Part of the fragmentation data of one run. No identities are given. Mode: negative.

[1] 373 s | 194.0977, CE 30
Ion m/z | 79.956 | 80.964 | 106.980
RA | 100 | 7 | 16

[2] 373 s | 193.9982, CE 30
Ion m/z | 79.956 | 80.964 | 106.980
RA | 100 | 6 | 17

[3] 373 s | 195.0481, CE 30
Ion m/z | 79.956 | 80.956 | 106.980 | 195.052
RA | 8 | 1 | 1 | 100

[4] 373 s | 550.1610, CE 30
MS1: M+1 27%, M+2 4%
Ion m/z | 194.049
RA | 100

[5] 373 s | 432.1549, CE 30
Ion m/z | 194.049
RA | 100

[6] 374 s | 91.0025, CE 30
Ion m/z | 60.106 | 71.199
RA | 94 | 100

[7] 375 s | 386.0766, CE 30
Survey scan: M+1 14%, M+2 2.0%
Ion m/z | 194.049
RA | 100

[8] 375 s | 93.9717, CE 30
Ion m/z | 55.971 | 60.828 | 69.572 | 83.795
RA | 87 | 94 | 99 | 100

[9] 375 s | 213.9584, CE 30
Ion m/z | 62.048 | 66.965 | 148.112
RA | 22 | 100 | 52

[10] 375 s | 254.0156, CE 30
Ion m/z | 61.987
RA | 100

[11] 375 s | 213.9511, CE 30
Ion m/z | 66.965 | 92.050 | 98.884 | 125.011 | 131.141 | 146.097 | 148.112 | 155.087 | 200.157
RA | 64 | 57 | 43 | 54 | 49 | 56 | 100 | 48 | 47

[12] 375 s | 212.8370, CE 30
Ion m/z | 63.961 | 64.969 | 93.053 | 147.100 | 149.116
RA | 21 | 100 | 20 | 24 | 74

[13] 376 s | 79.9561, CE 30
Ion m/z | 53.764 | 57.794 | 68.309 | 79.956
RA | 2 | 4 | 3 | 100

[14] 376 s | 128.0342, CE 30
Ion m/z | 82.029 | 95.093 | 99.092 | 128.034
RA | 1 | 1 | 1 | 100

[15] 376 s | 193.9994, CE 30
Ion m/z | 79.956 | 106.980
RA | 100 | 18

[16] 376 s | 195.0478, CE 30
Ion m/z | 79.956 | 80.956 | 106.980 | 195.052
RA | 7 | 1 | 1 | 100

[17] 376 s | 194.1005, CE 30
Ion m/z | 79.956 | 80.964 | 106.980 | 194.103
RA | 100 | 7 | 18 | 10

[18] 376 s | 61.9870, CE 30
Ion m/z | 61.987
RA | 100

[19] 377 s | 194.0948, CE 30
Ion m/z | 79.956 | 106.980 | 194.092
RA | 100 | 16 | 15

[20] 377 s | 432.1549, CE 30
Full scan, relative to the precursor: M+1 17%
Ion m/z | 194.049
RA | 100

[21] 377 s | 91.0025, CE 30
Ion m/z | 51.599 | 58.876 | 78.816
RA | 80 | 79 | 100

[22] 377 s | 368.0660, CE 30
Ion m/z | 194.049 | 216.913
RA | 100 | 4

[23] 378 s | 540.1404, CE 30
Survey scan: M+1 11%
Ion m/z | 194.049
RA | 100

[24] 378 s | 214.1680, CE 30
Ion m/z | 61.987 | 106.041 | 122.893 | 148.113 | 153.884 | 168.887 | 170.082 | 177.902 | 186.897
RA | 13 | 4 | 69 | 4 | 4 | 29 | 6 | 8 | 100

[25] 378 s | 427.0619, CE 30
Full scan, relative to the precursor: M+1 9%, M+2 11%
Ion m/z | 194.049
RA | 100

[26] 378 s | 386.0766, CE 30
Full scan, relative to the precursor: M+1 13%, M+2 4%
Ion m/z | 194.049
RA | 100

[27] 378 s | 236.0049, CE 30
Ion m/z | 61.987 | 142.998
RA | 100 | 9

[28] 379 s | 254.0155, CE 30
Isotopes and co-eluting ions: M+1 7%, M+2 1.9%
Ion m/z | 61.987
RA | 100

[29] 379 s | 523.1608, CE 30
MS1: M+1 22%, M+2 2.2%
Ion m/z | 194.049
RA | 100

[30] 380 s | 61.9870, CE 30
Ion m/z | 61.987
RA | 100

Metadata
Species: Arabidopsis thaliana
Acquired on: Thermo Q Exactive HF hybrid Orbitrap
Method: HILIC amide, negative mode
Material: plant tissue
Title: Arabidopsis Nit1 knockout metabolomics
Repository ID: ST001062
